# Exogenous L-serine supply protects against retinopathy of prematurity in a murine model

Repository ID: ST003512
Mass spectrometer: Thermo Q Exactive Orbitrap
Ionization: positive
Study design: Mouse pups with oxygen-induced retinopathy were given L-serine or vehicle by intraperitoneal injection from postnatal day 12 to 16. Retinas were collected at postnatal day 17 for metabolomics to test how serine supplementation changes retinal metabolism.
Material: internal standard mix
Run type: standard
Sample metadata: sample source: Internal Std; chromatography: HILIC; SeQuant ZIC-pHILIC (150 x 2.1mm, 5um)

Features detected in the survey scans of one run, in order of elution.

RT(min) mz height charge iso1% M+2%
9.27 131.1623 6.5e3 - - -
9.27 258.9460 6.0e3 - - -
9.27 84.4288 6.0e3 - - -
9.29 113.0347 1.7e4 - - -
9.29 144.1018 1.1e4 - - -
9.29 212.8964 6.8e3 - - -
9.29 213.0727 6.5e3 - - -
9.31 95.0244 1.1e4 - - -
9.31 139.0751 5.9e3 - - -
9.34 400.8867 7.9e3 - - -
9.34 73.0847 7.8e3 - - -
9.34 120.0656 7.7e3 - - -
9.34 387.1360 7.0e3 - - -
9.34 184.1804 6.9e3 - - -
9.34 352.9082 6.6e3 - - -
9.34 225.0415 6.3e3 - - -
9.34 469.9372 5.9e3 - - -
9.36 307.0268 4.3e4 - - -
9.36 234.9175 1.9e4 - - -
9.36 105.0742 1.8e4 - - -
9.36 210.1958 1.4e4 - - -
9.36 140.9588 9.0e3 - - -
9.36 240.1071 8.2e3 - - -
9.36 318.9379 7.7e3 - - -
9.36 122.0933 6.7e3 - - -
9.36 226.0911 6.1e3 - - -
9.38 124.1000 8.2e3 - - -
9.40 144.9498 3.6e4 - - -
9.40 230.0531 3.1e4 - - -
9.40 257.9544 1.2e4 - - -
9.40 72.0450 6.7e3 - - -
9.43 231.0465 1.8e4 - - -
9.43 114.1111 7.6e3 - - -
9.45 84.4301 7.4e3 - - -
9.52 156.1492 9.8e3 - - -
9.52 116.0020 8.8e3 - - -
9.52 153.0906 6.9e3 - - -
9.54 190.0503 5.1e4 - - -
9.54 145.0140 3.5e4 - - -
9.54 141.0507 1.2e4 - - -
9.54 436.1958 9.4e3 - - -
9.54 204.1224 6.9e3 - - -
9.54 244.0921 6.6e3 - - -
9.54 93.0452 6.5e3 - - -
9.54 144.1381 5.9e3 - - -
9.54 252.9965 5.9e3 - - -
9.57 396.9152 2.1e4 - - -
9.57 242.9721 1.8e4 - - -
9.57 278.9024 1.4e4 - - -
9.57 288.2022 1.3e4 - - -
9.57 343.1307 6.2e3 - - -
9.59 326.8430 6.3e3 - - -
9.59 105.1025 6.3e3 - - -
9.61 230.0493 2.0e4 - - -
9.61 164.0665 9.3e3 - - -
9.61 250.0856 7.3e3 - - -
9.61 176.9611 6.7e3 - - -
9.61 176.0913 6.6e3 - - -
9.61 160.9010 6.2e3 - - -
9.64 141.1384 3.4e4 - - -
9.64 166.1070 1.9e4 - - -
9.64 371.1619 1.5e4 - - -
9.64 216.0349 7.5e3 - - -
9.66 105.9536 4.6e4 - - -
9.66 474.8926 8.3e3 - - -
9.66 266.0740 7.5e3 - - -
9.66 134.1174 7.3e3 - - -
9.66 286.0410 6.8e3 - - -
9.66 264.9540 5.9e3 - - -
9.68 324.8448 1.1e4 - - -
9.68 282.0512 9.5e3 - - -
9.68 385.1775 9.2e3 - - -
9.68 87.0446 7.6e3 - - -
9.68 151.0291 7.5e3 - - -
9.68 391.2834 6.5e3 - - -
9.68 111.1170 6.0e3 - - -
9.70 96.9577 8.1e3 - - -
9.70 180.1015 5.9e3 - - -
9.75 196.0599 9.5e3 - - -
9.75 194.1171 7.3e3 - - -
9.78 124.1247 5.3e4 - - -
9.78 210.9971 4.7e4 - - -
9.78 124.0745 4.1e4 - - -
9.78 77.0793 3.6e4 - - -
9.78 168.0638 3.4e4 - - -
9.78 138.0547 2.4e4 - - -
9.78 226.9709 1.1e4 - - -
9.78 244.0993 1.0e4 - - -
9.78 189.0153 9.0e3 - - -
9.80 77.1039 4.6e4 - - -
9.80 202.0766 2.6e4 - - -
9.80 150.0771 2.1e4 - - -
9.80 333.0855 1.8e4 - - -
9.80 167.0334 1.8e4 - - -
9.80 147.0124 1.5e4 - - -
9.80 121.0286 1.1e4 - - -
9.80 75.0851 9.0e3 - - -
9.80 84.4312 8.4e3 - - -
9.80 276.1071 6.2e3 - - -
9.82 82.0523 1.1e4 - - -
